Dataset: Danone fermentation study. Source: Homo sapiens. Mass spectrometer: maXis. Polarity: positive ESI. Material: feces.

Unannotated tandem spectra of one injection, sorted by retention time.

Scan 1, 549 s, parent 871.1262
<mz>459.2193 533.2551 534.2585 563.3798 592.2690 593.2749 594.2806 621.4169 679.4600 871.1276</mz>
<i>129 469 151 112 246 730 288 130 125 999</i>

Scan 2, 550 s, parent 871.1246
<mz>447.2925 460.2246 505.3329 533.2550 534.2582 592.2682 593.2755 594.2787 737.5013 871.1265</mz>
<i>138 167 129 585 221 294 897 351 134 999</i>

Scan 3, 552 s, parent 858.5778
<mz>117.0915 175.1313 244.1669 273.1870 447.2924 505.3363 621.4152 679.4601 737.4997 858.5815</mz>
<i>402 230 226 273 267 234 253 280 282 999</i>

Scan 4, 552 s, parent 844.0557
<mz>87.0438 287.1861 820.5595 821.0587 841.0746 841.5810 841.9187 842.0837 842.2335 844.0590</mz>
<i>241 52 83 52 350 520 136 280 72 999</i>

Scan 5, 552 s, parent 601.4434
<mz>133.0858 317.1735 318.1742 319.1796 411.3641 412.3672 413.3734 598.4438 599.4257 601.4446</mz>
<i>41 999 185 61 218 149 47 47 75 785</i>

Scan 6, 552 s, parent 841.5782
<mz>87.0442 117.0862 203.1289 337.1053 820.5479 821.0487 821.5566 838.6087 839.9083 841.5813</mz>
<i>502 90 102 114 238 202 114 147 84 999</i>

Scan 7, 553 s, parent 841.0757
<mz>87.0434 175.1329 337.1007 798.0630 820.5612 821.0544 821.5604 838.6010 839.1090 841.0812</mz>
<i>942 413 175 132 452 351 381 147 206 999</i>

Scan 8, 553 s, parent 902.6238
<mz>87.0445 117.0918 157.1223 587.5417 899.5891 899.6356 899.6821 900.1519 900.6626 902.6226</mz>
<i>79 128 64 63 72 155 408 226 396 999</i>

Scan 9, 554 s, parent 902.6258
<mz>87.0444 99.0787 117.0910 447.3046 899.1387 899.6315 899.6837 900.1602 900.6410 902.6269</mz>
<i>41 40 59 34 44 74 123 96 160 999</i>

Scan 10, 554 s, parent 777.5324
<mz>87.0454 175.1304 233.1707 773.5234 773.5908 774.5577 775.0067 775.0607 775.5687 777.5433</mz>
<i>82 124 78 92 73 101 87 103 236 999</i>

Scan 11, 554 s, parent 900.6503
<mz>117.0907 291.2133 621.4244 679.4545 795.5417 841.9282 897.6076 897.6494 898.6807 900.6581</mz>
<i>390 152 172 206 202 190 210 254 230 999</i>

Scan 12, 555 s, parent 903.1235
<mz>117.0908 175.1329 389.2549 621.4204 899.6508 900.1469 900.6445 901.1423 901.6136 903.1276</mz>
<i>64 49 38 35 86 150 177 79 191 999</i>

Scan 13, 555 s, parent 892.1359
<mz>117.0901 175.1337 215.1453 233.1746 244.1675 302.2078 505.3319 621.4210 737.5004 889.6564</mz>
<i>999 916 379 377 754 551 478 561 458 969</i>

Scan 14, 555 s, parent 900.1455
<mz>87.0433 101.0976 389.2493 447.2965 621.4197 842.2487 853.5827 897.6086 897.6677 900.1486</mz>
<i>212 227 244 226 299 246 216 226 358 999</i>

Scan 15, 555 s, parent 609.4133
<mz>81.0320 99.0801 117.0901 157.1180 186.1325 215.1472 448.2926 606.4362 607.4750 609.4137</mz>
<i>156 151 361 140 125 136 162 227 128 999</i>

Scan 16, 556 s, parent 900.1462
<mz>175.1362 233.1745 505.3371 563.3777 621.4244 679.4661 737.4999 897.6304 898.1803 900.1470</mz>
<i>187 117 134 195 155 121 183 131 127 999</i>

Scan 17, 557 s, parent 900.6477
<mz>87.0445 175.1322 447.2892 563.3775 621.4208 679.4646 737.5033 795.5466 897.6702 900.6518</mz>
<i>211 267 220 256 269 289 234 206 298 999</i>

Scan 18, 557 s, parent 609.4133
<mz>81.0336 108.0871 117.0928 175.1350 389.2581 429.2784 447.2914 563.3749 607.4521 609.4156</mz>
<i>33 40 39 45 35 44 54 35 36 999</i>

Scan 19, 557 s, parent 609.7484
<mz>81.0316 117.0906 175.1353 186.1248 215.1462 244.1638 247.8312 305.8747 447.2938 609.7483</mz>
<i>33 61 49 56 36 59 35 32 32 999</i>

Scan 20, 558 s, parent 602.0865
<mz>81.0303 117.0919 186.1258 244.1635 247.8277 248.1627 319.1910 389.2530 438.2885 505.3391</mz>
<i>328 999 336 358 424 390 579 416 344 356</i>

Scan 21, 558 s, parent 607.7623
<mz>117.0898 175.1309 186.1273 244.1658 247.8342 267.1758 305.8754 380.2508 447.2878 563.3776</mz>
<i>999 560 592 565 664 737 692 588 628 524</i>

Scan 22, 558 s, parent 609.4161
<mz>81.0312 117.0918 186.1230 233.1723 244.1683 247.8302 267.1783 438.2884 447.2920 609.4154</mz>
<i>45 61 84 42 31 86 36 36 54 999</i>

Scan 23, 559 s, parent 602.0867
<mz>81.0312 117.0897 244.1673 247.8302 267.1794 273.1888 319.1888 389.2509 409.2672 438.2939</mz>
<i>999 640 573 904 803 559 535 586 765 673</i>

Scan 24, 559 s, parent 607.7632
<mz>117.0906 186.1226 215.1472 247.8352 267.1780 389.2539 447.2926 505.3292 563.3791 604.4183</mz>
<i>618 524 602 475 999 512 704 692 774 585</i>

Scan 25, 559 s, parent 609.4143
<mz>81.0304 117.0903 175.1330 186.1245 244.1647 273.1866 302.2143 305.8707 447.2889 609.4139</mz>
<i>36 33 39 34 40 32 33 31 36 999</i>

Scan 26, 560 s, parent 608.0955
<mz>81.0304 99.0809 175.1343 186.1248 247.8285 267.1791 389.2520 447.2894 505.3366 563.3774</mz>
<i>593 722 925 999 769 987 671 870 862 901</i>

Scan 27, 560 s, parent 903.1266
<mz>505.3342 563.3778 621.4181 679.4615 795.5447 900.1470 900.6472 901.1498 901.6237 903.1264</mz>
<i>26 25 27 27 21 162 165 95 80 999</i>

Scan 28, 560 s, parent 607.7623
<mz>87.0445 117.0916 175.1330 244.1691 247.8294 267.1779 380.2480 389.2490 447.2949 505.3310</mz>
<i>575 999 627 685 896 789 586 851 593 599</i>

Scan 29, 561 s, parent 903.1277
<mz>447.2923 505.3349 621.4211 679.4619 737.5016 900.1483 900.6512 901.1504 901.6233 903.1277</mz>
<i>18 17 26 23 20 164 161 101 76 999</i>

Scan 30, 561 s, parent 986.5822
<mz>901.6100 902.1192 902.6242 903.1273 903.6266 904.1250 904.6307</mz>
<i>41 60 999 963 732 293 124</i>

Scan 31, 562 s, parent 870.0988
<mz>87.0440 459.2189 460.2252 533.2548 534.2588 592.2679 593.2733 594.2801 849.5718 870.1039</mz>
<i>214 309 209 793 245 371 999 419 157 362</i>

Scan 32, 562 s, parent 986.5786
<mz>901.6201 902.6246 903.1290 903.6336 904.1306 904.6335</mz>
<i>46 879 999 481 263 65</i>

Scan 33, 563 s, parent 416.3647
<mz>149.0970 150.0690 151.0759 152.0799 191.1049 416.3651</mz>
<i>48 193 967 172 308 999</i>

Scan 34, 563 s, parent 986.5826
<mz>902.6266 903.1277 903.6266 904.1309 904.6305</mz>
<i>913 999 537 235 103</i>

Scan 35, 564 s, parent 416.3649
<mz>135.0786 150.0665 151.0752 152.0787 191.1087 192.1054 205.1227 414.3011 416.3649</mz>
<i>41 135 436 87 125 18 45 19 999</i>

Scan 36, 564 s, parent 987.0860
<mz>902.6240 903.1263 903.6297 904.1270 904.6320</mz>
<i>999 979 643 219 80</i>

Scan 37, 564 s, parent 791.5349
<mz>158.1236 175.1340 177.1164 227.1986 337.1055 372.2485 787.5667 789.0646 789.5590 791.5322</mz>
<i>168 243 145 315 133 138 138 280 620 999</i>

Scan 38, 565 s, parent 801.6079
<mz>87.0425 101.0932 137.1084 175.1279 227.1973 517.2890 797.5822 797.6479 799.5455 801.6057</mz>
<i>97 50 52 70 92 61 76 60 85 999</i>

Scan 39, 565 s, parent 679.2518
<mz>117.0918 337.1049 338.1078 365.1343 366.1391 367.1398 676.4679 677.4122 677.5027</mz>
<i>45 698 73 999 317 57 52 265 141</i>

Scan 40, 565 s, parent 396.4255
<mz>89.0587 120.9132 124.1253 144.1348 157.1034 163.1497 175.1547 353.2377 377.3327 396.4218</mz>
<i>45 48 59 78 101 43 56 46 75 999</i>

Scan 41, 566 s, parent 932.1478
<mz>101.0713 117.0880 621.4155 845.0864 928.6564 929.1611 929.6672 930.1889 930.6204 932.1473</mz>
<i>63 75 87 81 107 175 277 120 266 999</i>

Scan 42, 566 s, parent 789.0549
<mz>87.0457 99.0823 501.2901 769.0264 785.5443 785.6300 786.0131 786.5230 786.5864 789.0604</mz>
<i>366 337 300 358 929 292 629 999 715 798</i>

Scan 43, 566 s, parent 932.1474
<mz>302.2110 737.5189 844.0673 928.1692 928.6652 929.1653 929.6687 930.1697 930.6372 932.1518</mz>
<i>42 43 35 39 76 181 281 135 443 999</i>

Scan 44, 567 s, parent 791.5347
<mz>87.0438 117.0890 157.1195 175.1386 769.0353 787.5765 788.5651 789.0544 789.5557 791.5357</mz>
<i>85 85 205 75 89 90 78 358 230 999</i>

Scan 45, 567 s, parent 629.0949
<mz>81.0301 87.0447 99.0809 117.0902 175.1335 186.1252 325.2317 438.2907 626.7820 629.0961</mz>
<i>79 111 131 85 68 140 77 64 89 999</i>

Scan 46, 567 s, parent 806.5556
<mz>87.0448 99.0809 117.0899 737.5151 802.6197 803.5278 803.6163 804.0888 804.5802 806.5565</mz>
<i>166 70 55 53 161 69 107 112 191 999</i>

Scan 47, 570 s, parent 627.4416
<mz>99.0818 117.0892 233.1738 244.1682 286.8589 447.2938 506.3339 563.3791 564.3875 625.5038</mz>
<i>606 999 583 362 508 408 365 525 385 698</i>

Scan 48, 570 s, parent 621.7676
<mz>117.0907 175.1339 186.1274 267.1750 389.2551 438.2891 447.2931 618.7468 619.3689 619.4388</mz>
<i>993 548 472 507 593 486 462 507 999 490</i>

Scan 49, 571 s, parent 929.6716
<mz>117.0903 505.3355 563.3796 621.4175 679.4636 737.5038 795.5441 926.6897 928.1633 929.6707</mz>
<i>106 125 111 119 139 126 121 124 126 999</i>

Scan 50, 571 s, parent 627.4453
<mz>99.0810 117.0906 175.1337 186.1236 267.1785 331.2113 389.2509 447.2948 621.4207 625.4994</mz>
<i>599 947 655 710 806 658 673 999 777 907</i>

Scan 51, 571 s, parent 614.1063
<mz>99.0822 108.0864 115.0755 117.0914 175.1354 195.1467 215.1491 233.1764 244.1684 611.3906</mz>
<i>275 558 354 999 422 348 247 338 270 247</i>

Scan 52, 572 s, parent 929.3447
<mz>117.1141 175.1661 389.3252 505.4352 563.4834 621.5393 679.5933 737.6420 927.3740 929.3476</mz>
<i>97 93 94 107 150 164 143 131 103 999</i>

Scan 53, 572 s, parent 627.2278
<mz>81.0472 117.1135 175.1664 186.1621 215.1853 247.8781 267.2272 447.3792 563.4877 621.5403</mz>
<i>681 972 854 999 815 691 866 819 799 859</i>

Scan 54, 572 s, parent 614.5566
<mz>87.0616 108.1066 117.1135 137.1331 166.1576 175.1657 215.1953 233.2194 447.3828 611.5098</mz>
<i>325 999 879 569 442 620 322 423 374 334</i>

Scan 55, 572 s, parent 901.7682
<mz>87.0614 200.1642 842.0817 842.4014 878.7566 879.2748 879.7695 899.2947 899.7969 901.7724</mz>
<i>170 49 43 42 87 43 43 204 258 999</i>

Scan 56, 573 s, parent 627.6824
<mz>81.0628 99.1186 117.1363 175.1992 186.1946 247.9229 267.2802 273.2910 389.3989 447.4654</mz>
<i>779 832 892 795 999 997 939 851 839 835</i>

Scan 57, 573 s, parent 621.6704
<mz>117.1329 247.9234 248.2588 267.2795 389.4020 438.4530 447.4645 467.4900 619.3130 619.6027</mz>
<i>999 630 625 797 677 753 758 636 706 652</i>

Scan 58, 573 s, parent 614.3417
<mz>87.0758 108.1265 115.1186 117.1357 137.1587 175.2006 195.8781 215.2295 233.2636 389.4004</mz>
<i>359 845 309 999 349 586 299 380 529 385</i>

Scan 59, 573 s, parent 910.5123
<mz>87.0768 108.1259 115.1181 117.1354 157.1817 175.1988 204.2310 233.2628 262.2971 291.3277</mz>
<i>380 364 523 999 354 879 445 709 545 373</i>

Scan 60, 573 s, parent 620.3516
<mz>117.1347 233.2632 247.9244 267.2804 273.2875 380.3852 389.4010 409.4235 447.4645 563.5931</mz>
<i>989 684 881 690 862 593 714 608 999 699</i>

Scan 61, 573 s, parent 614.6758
<mz>87.0770 99.1186 108.1268 117.1352 137.1584 175.1991 186.1954 215.2268 233.2631 447.4630</mz>
<i>469 418 999 663 666 781 451 567 557 423</i>

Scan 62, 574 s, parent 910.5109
<mz>87.0765 101.1348 108.1266 115.1183 117.1340 157.1823 175.1987 233.2625 262.2988 291.3280</mz>
<i>352 507 486 361 938 451 999 786 347 472</i>

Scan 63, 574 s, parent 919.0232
<mz>117.1348 175.1993 244.2579 273.2893 302.3235 447.4678 679.7148 737.7819 916.9732 917.4727</mz>
<i>638 530 614 637 673 583 555 593 999 986</i>

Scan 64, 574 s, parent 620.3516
<mz>81.0624 117.1348 247.9230 273.2898 380.3910 389.3970 409.4216 438.4533 447.4619 505.5240</mz>
<i>689 999 878 554 519 645 496 570 750 487</i>

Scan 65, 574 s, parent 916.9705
<mz>117.1360 273.2914 447.4640 505.5281 563.5920 621.6541 679.7179 737.7836 795.8471 916.9681</mz>
<i>558 451 382 437 417 577 385 526 389 999</i>

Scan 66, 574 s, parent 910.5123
<mz>87.0779 99.1181 101.1351 115.1194 117.1346 175.1994 204.2316 233.2648 262.2960 291.3271</mz>
<i>304 256 417 379 999 769 247 926 328 476</i>

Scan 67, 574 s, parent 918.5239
<mz>117.1346 175.1992 273.2909 302.3223 447.4672 563.5905 621.6562 679.7165 737.7781 916.9713</mz>
<i>687 732 725 637 543 584 665 666 694 999</i>

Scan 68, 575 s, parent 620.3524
<mz>81.0627 117.1351 186.1952 247.9237 380.3913 389.4020 409.4203 447.4626 505.5244 563.5931</mz>
<i>540 850 527 472 611 769 695 999 510 637</i>

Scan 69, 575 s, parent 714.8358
<mz>158.1439 201.2424 215.2578 339.3951 414.4566 415.4619 711.7991 712.7312 712.7943 714.8297</mz>
<i>124 90 90 118 999 290 108 96 156 506</i>

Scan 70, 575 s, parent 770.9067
<mz>87.0771 117.1358 572.7537 590.7746 591.7590 752.8889 753.8937 767.8837 768.8504 770.9103</mz>
<i>999 217 243 337 220 562 519 366 261 267</i>

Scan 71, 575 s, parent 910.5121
<mz>101.1348 115.1190 117.1354 157.1838 175.1996 204.2344 233.2634 262.2955 291.3271 349.3927</mz>
<i>396 432 980 272 999 440 907 455 485 307</i>

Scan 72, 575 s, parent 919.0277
<mz>117.1355 175.1988 233.2628 244.2582 273.2901 302.3250 505.5288 679.7188 916.9678 917.4722</mz>
<i>999 835 612 692 806 607 660 837 702 741</i>

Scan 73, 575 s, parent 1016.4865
<mz>932.0000 932.5016 933.0035 933.5065 934.0071</mz>
<i>809 999 490 227 84</i>

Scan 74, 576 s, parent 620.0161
<mz>117.1354 186.1963 244.2574 247.9219 267.2791 380.3911 389.3985 409.4222 447.4645 467.4876</mz>
<i>999 642 561 697 816 689 585 610 566 576</i>

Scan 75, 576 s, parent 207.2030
<mz>83.0917 84.0759 124.1355 148.1419 149.1549 150.1217 165.1770 166.1612 207.2034</mz>
<i>184 51 129 292 64 38 506 180 999</i>

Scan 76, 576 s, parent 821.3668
<mz>99.1184 157.1834 175.2006 798.3713 817.8929 817.9561 818.3917 818.8871 819.3957 821.3677</mz>
<i>141 161 119 89 118 92 324 322 146 999</i>

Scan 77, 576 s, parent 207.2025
<mz>83.0916 84.0772 124.1339 125.1182 148.1451 165.1758 166.1627 207.2032</mz>
<i>102 42 249 75 635 999 211 994</i>

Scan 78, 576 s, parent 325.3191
<mz>99.0821 159.0230 234.9885 243.1794 252.0131 261.1474 261.9924 265.1039 280.0126 325.3215</mz>
<i>26 30 26 29 44 37 192 33 45 999</i>

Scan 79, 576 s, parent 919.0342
<mz>117.1354 175.1990 244.2587 273.2903 447.4650 679.7186 737.7828 795.8484 916.9722 917.4760</mz>
<i>741 869 868 796 703 827 869 750 999 771</i>

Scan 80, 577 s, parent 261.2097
<mz>113.1357 149.1951 185.9017 222.9437 225.1640 228.9788 233.9948 243.9724 252.0142 261.2111</mz>
<i>45 65 41 45 51 102 142 71 51 999</i>

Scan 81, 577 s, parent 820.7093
<mz>99.0994 117.1129 157.1518 175.1666 337.1685 816.7588 817.7294 818.2253 818.7360 820.7109</mz>
<i>72 74 147 76 62 55 86 250 208 999</i>

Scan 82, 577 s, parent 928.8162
<mz>447.3796 505.4336 563.4820 621.5386 679.5895 737.6463 738.6479 795.7004 926.8743 928.8207</mz>
<i>574 691 752 766 999 715 464 520 524 703</i>

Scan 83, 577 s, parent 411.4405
<mz>97.1182 109.1208 121.1239 131.1074 151.1811 161.1246 175.1482 187.1826 211.1948 411.4415</mz>
<i>113 65 48 53 72 113 56 56 50 999</i>

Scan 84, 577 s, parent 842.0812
<mz>87.0597 117.1113 389.3204 438.3660 525.9501 838.7710 839.7842 840.0892 840.4222 842.0769</mz>
<i>77 80 73 71 79 76 61 207 309 999</i>

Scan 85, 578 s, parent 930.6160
<mz>447.2916 505.3359 563.3800 621.4169 679.4603 737.5054 795.5391 928.1407 928.6427 930.6184</mz>
<i>85 109 119 130 141 154 122 272 332 999</i>

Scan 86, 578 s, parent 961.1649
<mz>337.1063 792.5961 795.5378 932.1617 957.6740 958.1824 958.6950 959.1893 959.6567 961.1632</mz>
<i>111 139 100 90 143 142 223 96 415 999</i>

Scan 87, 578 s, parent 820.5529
<mz>115.0756 157.1233 176.1399 337.1065 797.5460 798.0466 799.5289 818.0723 818.5715 820.5573</mz>
<i>156 111 82 132 143 95 106 303 302 999</i>

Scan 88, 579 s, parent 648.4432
<mz>186.1148 337.1049 338.1088 496.3368 563.3748 645.4652 645.5196 646.4377 646.4877 648.4416</mz>
<i>40 999 142 51 43 43 55 114 42 686</i>

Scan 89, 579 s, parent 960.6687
<mz>337.0989 563.3841 792.5965 793.6044 957.1813 957.6564 957.9952 958.1939 958.6908 960.6650</mz>
<i>84 65 104 65 47 81 51 142 273 999</i>

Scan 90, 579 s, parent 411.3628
<mz>101.0780 107.0893 115.9636 128.0729 175.1107 255.0551 305.0866 318.2128 341.0640 411.3646</mz>
<i>93 76 74 69 116 76 74 74 74 999</i>

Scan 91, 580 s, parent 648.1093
<mz>117.0921 186.1251 337.1050 338.1080 361.2451 645.4954 648.1070</mz>
<i>98 55 999 118 42 54 728</i>

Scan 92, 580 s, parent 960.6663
<mz>563.3717 679.4615 737.4953 792.5909 793.5118 957.6785 958.0131 958.1885 958.6871 960.6666</mz>
<i>41 38 32 61 27 42 26 199 167 999</i>

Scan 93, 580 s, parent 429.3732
<mz>163.1129 164.0857 165.0921 166.0955 175.1097 176.0791 205.1221 219.1442 427.3012 429.3757</mz>
<i>142 128 500 275 123 142 216 128 952 999</i>

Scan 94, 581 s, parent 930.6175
<mz>87.0440 117.0916 175.1337 679.4637 907.6230 908.1232 908.6193 928.1422 928.6475 930.6194</mz>
<i>104 54 50 35 115 59 51 179 287 999</i>

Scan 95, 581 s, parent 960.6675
<mz>117.0899 447.2889 505.3448 679.4561 737.5082 957.1805 957.6885 958.1902 958.6896 960.6675</mz>
<i>28 34 29 42 31 34 54 122 159 999</i>

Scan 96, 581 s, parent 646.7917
<mz>81.0317 117.0903 175.1342 267.1804 305.8709 306.2057 337.1062 447.2994 467.3092 646.7917</mz>
<i>148 169 173 129 110 138 999 169 118 109</i>

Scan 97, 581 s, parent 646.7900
<mz>99.0787 117.0901 186.1232 337.1037 380.2520 389.2506 409.2691 447.2914 563.3685 621.4235</mz>
<i>244 329 279 999 252 268 245 254 226 234</i>

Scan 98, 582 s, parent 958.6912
<mz>233.1727 563.3773 621.4235 679.4582 737.4981 795.5477 853.5807 956.2067 957.1737 958.6898</mz>
<i>141 281 160 267 197 139 241 149 178 999</i>

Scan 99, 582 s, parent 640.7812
<mz>81.0309 117.0900 175.1299 325.2005 337.1055 389.2495 447.2896 563.3730 638.0903 638.4203</mz>
<i>543 537 414 999 454 410 399 395 728 999</i>

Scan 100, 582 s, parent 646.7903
<mz>117.0902 186.1238 247.8286 267.1803 305.8740 337.1036 505.3344 563.3786 621.4164 646.7921</mz>
<i>458 338 356 252 256 999 259 262 282 284</i>

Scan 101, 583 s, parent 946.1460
<mz>117.0905 175.1336 233.1743 331.2290 447.2942 621.4138 853.5831 943.1618 943.6707 946.1450</mz>
<i>169 191 120 120 118 139 138 141 227 999</i>

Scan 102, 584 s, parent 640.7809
<mz>117.0899 175.1332 233.1753 247.8303 409.2696 447.2934 505.3375 638.0938 638.4229 638.7637</mz>
<i>625 584 414 891 442 647 428 999 896 661</i>

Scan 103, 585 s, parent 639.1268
<mz>81.0313 117.0914 175.1322 186.1234 215.1441 247.8305 380.2454 409.2683 447.2948 496.3341</mz>
<i>540 754 502 603 510 999 566 523 648 619</i>

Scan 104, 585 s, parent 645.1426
<mz>117.0910 186.1228 247.8297 305.8737 325.2165 389.2529 447.2953 505.3391 563.3759 621.4171</mz>
<i>658 521 522 553 580 880 999 655 627 831</i>

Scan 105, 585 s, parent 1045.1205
<mz>959.6603 960.1481 960.6677 961.1680 961.6726 962.1764 962.6769</mz>
<i>71 78 999 888 486 248 82</i>

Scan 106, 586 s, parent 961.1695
<mz>447.2937 563.3781 621.4193 679.4613 795.5425 853.5882 958.1899 958.6932 959.1930 961.1696</mz>
<i>19 17 24 26 22 16 142 150 97 999</i>

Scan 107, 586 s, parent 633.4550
<mz>99.0810 108.0862 117.0916 157.1210 175.1326 233.1746 244.1679 389.2503 447.2913 631.4885</mz>
<i>301 500 999 320 693 441 267 257 281 247</i>

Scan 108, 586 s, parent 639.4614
<mz>81.0313 175.1326 247.8283 267.1777 380.2485 389.2480 409.2678 438.2912 447.2949 505.3383</mz>
<i>866 871 929 821 754 854 902 761 999 766</i>

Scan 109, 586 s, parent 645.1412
<mz>81.0311 117.0914 186.1249 267.1761 409.2671 438.2909 447.2927 505.3366 563.3730 621.4160</mz>
<i>671 999 856 654 611 640 925 867 760 662</i>

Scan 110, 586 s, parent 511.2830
<mz>142.9385 144.9353 160.9479 282.2763 283.2784 508.5901 509.3220 509.5132 509.5822 511.2799</mz>
<i>999 59 69 56 50 105 61 113 104 170</i>

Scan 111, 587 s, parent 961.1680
<mz>563.3762 621.4197 679.4602 737.5016 795.5503 958.1893 958.6899 959.1929 959.6513 961.1676</mz>
<i>20 22 24 19 19 146 157 91 59 999</i>

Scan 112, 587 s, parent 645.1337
<mz>99.0807 117.0909 186.1242 389.2494 409.2661 438.2885 447.2928 505.3340 563.3730 621.4176</mz>
<i>592 999 660 787 739 703 970 918 579 832</i>

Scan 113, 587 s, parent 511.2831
<mz>142.9380 144.9323 160.9520 254.2425 508.5777 509.5073</mz>
<i>999 45 51 53 118 91</i>

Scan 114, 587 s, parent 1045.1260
<mz>959.6266 960.1390 960.6669 961.0146 961.1682 961.6706 962.1713 962.6795</mz>
<i>56 60 829 48 999 468 200 68</i>

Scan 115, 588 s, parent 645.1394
<mz>117.0902 186.1250 247.8307 248.1649 267.1758 389.2494 447.2900 496.3284 563.3759 621.4184</mz>
<i>999 726 932 669 946 693 847 652 653 868</i>

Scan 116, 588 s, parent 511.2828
<mz>142.9382 160.9465 282.2726 508.5813 509.3448 509.5920 511.2859</mz>
<i>999 61 70 163 51 59 189</i>

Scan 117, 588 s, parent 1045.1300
<mz>959.6520 960.1553 960.6680 961.1672 961.6697 962.1740 962.6838</mz>
<i>130 114 940 999 518 289 95</i>

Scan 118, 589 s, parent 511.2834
<mz>142.9375 160.9520 226.2168 254.2413 432.9654 508.4790 508.5816 509.5277 509.5882 511.2775</mz>
<i>999 114 102 61 64 63 443 91 83 139</i>
